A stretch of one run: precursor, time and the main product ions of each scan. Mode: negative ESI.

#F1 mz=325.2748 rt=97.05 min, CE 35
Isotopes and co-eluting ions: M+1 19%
112.9573 5
183.0536 13
197.1185 11
199.2042 8
207.2263 13
209.2022 3
225.2201 51
281.1053 5
289.2850 9
305.2530 4
307.2905 100

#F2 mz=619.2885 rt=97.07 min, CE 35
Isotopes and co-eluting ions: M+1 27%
241.0820 30
259.2587 9
303.2651 100
304.3028 23
315.0602 50
316.0933 4
333.1862 3
439.2441 51
440.3360 10

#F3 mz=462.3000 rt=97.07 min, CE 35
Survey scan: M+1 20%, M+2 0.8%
139.9161 6
195.9720 100
265.2460 25
401.3646 90
419.4043 4
445.3969 5
447.2465 5

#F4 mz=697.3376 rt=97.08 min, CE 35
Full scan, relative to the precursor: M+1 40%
503.3677 100

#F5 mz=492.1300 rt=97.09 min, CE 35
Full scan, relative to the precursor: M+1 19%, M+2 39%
295.3411 17
454.2032 44
455.1593 22
456.2161 100

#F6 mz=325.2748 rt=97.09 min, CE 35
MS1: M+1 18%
112.9797 4
181.2005 4
182.9678 6
199.1953 5
207.1819 10
209.2681 5
225.1479 47
279.3365 7
289.1809 4
307.3529 100

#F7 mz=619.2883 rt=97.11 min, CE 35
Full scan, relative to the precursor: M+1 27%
222.9884 4
241.0561 26
303.2781 100
315.0903 46
316.1627 4
439.2480 51
440.2842 10

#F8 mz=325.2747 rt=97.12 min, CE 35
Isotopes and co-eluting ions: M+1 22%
113.0624 4
181.1998 6
183.0038 8
197.1384 12
199.1673 9
207.2326 11
225.1759 53
281.0380 5
307.3297 100
309.3192 3

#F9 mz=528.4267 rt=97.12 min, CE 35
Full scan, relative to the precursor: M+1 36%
262.9076 16
274.0193 20
275.0966 28
286.1124 16
308.8698 11
331.3395 100
358.0682 9
364.2031 21
407.3360 17
432.1868 40
448.1340 8
468.4026 55
472.3715 39
482.2666 22
490.2814 28
492.0821 56
493.5082 11
498.3164 23
501.7813 10
510.3806 91
511.4001 87
514.2939 41

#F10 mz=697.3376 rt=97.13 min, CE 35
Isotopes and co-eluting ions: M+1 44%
503.3261 60
504.3934 100

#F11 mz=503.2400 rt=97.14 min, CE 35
271.0477 16
341.3866 4
367.3653 8
379.2246 100
380.1939 5
459.3850 4
468.1750 12

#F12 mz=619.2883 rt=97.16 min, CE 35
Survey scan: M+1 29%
223.0350 3
241.0744 30
259.1888 9
303.2512 100
304.3665 22
315.1036 51
316.2046 5
333.1078 3
439.2447 52
440.3655 10

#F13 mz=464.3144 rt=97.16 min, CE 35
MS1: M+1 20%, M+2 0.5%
403.3752 100
404.3863 66
421.3668 4

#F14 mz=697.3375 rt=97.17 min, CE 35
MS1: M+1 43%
503.3615 81
504.3398 100

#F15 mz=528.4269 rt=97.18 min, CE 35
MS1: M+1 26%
215.7935 26
254.0553 15
296.0730 6
355.4154 12
380.0626 5
386.1383 11
388.0324 16
421.0027 7
432.1910 14
433.3248 7
460.0928 8
462.1417 14
474.2410 7
476.3022 24
484.2927 16
491.9023 22
493.1019 60
499.9160 7
510.2689 100
511.2880 33
513.3591 44
514.5771 11

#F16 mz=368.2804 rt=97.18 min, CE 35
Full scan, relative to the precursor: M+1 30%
294.2922 9
320.2735 11
338.3138 100

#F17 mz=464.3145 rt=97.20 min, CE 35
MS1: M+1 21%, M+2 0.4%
139.9349 3
403.3730 100
404.3965 58
421.2927 4

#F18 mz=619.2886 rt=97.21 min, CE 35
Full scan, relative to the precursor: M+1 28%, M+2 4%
241.0907 38
242.0966 8
259.3071 5
303.2972 54
304.3469 100
315.0828 45
316.1179 26
439.3035 19
440.2742 53
441.3541 9

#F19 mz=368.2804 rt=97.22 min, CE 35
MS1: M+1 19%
281.1853 4
294.3169 11
338.3962 100

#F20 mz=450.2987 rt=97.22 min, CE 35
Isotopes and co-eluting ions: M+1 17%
139.9763 4
153.0027 3
196.0188 100
253.1835 26
325.1570 6
349.1165 4
370.4265 4
389.3286 76
391.3415 6
405.3320 9
407.4208 7
412.4120 3
414.1934 3
418.3727 7
431.0684 8
431.8925 13

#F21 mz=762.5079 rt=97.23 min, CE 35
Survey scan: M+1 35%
259.2361 7
279.2194 64
295.3691 3
296.0241 7
303.2740 100
476.4910 19
495.2157 9
500.0892 10
506.3995 3
522.3858 4
523.3068 3
596.7752 5
695.7742 4
702.3544 3
710.1396 4
716.4753 10
734.2629 5
743.9267 7
744.7714 17
745.7458 11

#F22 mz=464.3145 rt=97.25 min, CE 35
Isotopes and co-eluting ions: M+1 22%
403.3621 100
404.3549 44
421.4309 3

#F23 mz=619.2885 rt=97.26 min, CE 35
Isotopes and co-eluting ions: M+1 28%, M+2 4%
223.0744 3
241.0824 28
242.0829 7
259.3060 6
260.2491 10
303.2394 47
304.2723 100
315.0283 36
316.2605 21
317.1431 8
334.1351 4
439.2729 11
440.2673 56
441.2974 7

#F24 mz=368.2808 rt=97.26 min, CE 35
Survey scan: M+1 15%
294.2343 9
306.2769 5
320.3272 13
338.3659 100
350.3312 4

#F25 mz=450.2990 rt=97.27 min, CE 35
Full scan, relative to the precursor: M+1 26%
139.8755 6
196.0716 78
389.2816 100
405.6984 3
407.4475 6
412.1728 3
431.3693 6
432.3549 7
433.2450 3

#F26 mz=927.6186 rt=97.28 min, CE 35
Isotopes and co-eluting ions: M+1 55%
427.8900 17
438.6871 8
462.5610 12
464.4258 17
583.8806 67
619.6585 33
674.3249 76
841.1981 12
862.5295 14
863.2681 24
877.7372 15
892.0201 10
899.3151 100

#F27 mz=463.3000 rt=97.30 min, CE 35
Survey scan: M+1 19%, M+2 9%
139.9575 6
196.0137 63
197.0588 6
265.2719 10
401.3340 49
402.2800 28
403.4286 100
419.2628 3
421.4746 3
445.4423 6
447.4073 9

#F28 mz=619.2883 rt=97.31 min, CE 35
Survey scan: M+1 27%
223.0872 6
241.0298 36
242.1103 5
243.0128 5
260.2721 11
303.2631 54
304.2524 100
305.3581 14
315.1142 39
316.1305 22
317.1777 11
439.2734 15
440.3104 50
441.2216 9
603.3877 4

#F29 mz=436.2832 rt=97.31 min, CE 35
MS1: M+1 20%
140.0218 5
195.9686 100
239.2688 13
368.2446 4
375.3686 7
391.3739 3

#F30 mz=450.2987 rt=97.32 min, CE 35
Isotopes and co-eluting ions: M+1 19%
140.0296 4
196.0956 100
251.1803 8
375.3596 3
379.3486 5
389.3440 76
390.4606 7
407.0673 8
414.3364 7
417.0531 3
432.2486 4

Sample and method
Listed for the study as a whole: food metagenome, blank sample
Acquired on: LTQ-FT (Thermo Fisher Scientific)
Sample: food: Pork sausage Vienna; organism: food metagenome
Dataset: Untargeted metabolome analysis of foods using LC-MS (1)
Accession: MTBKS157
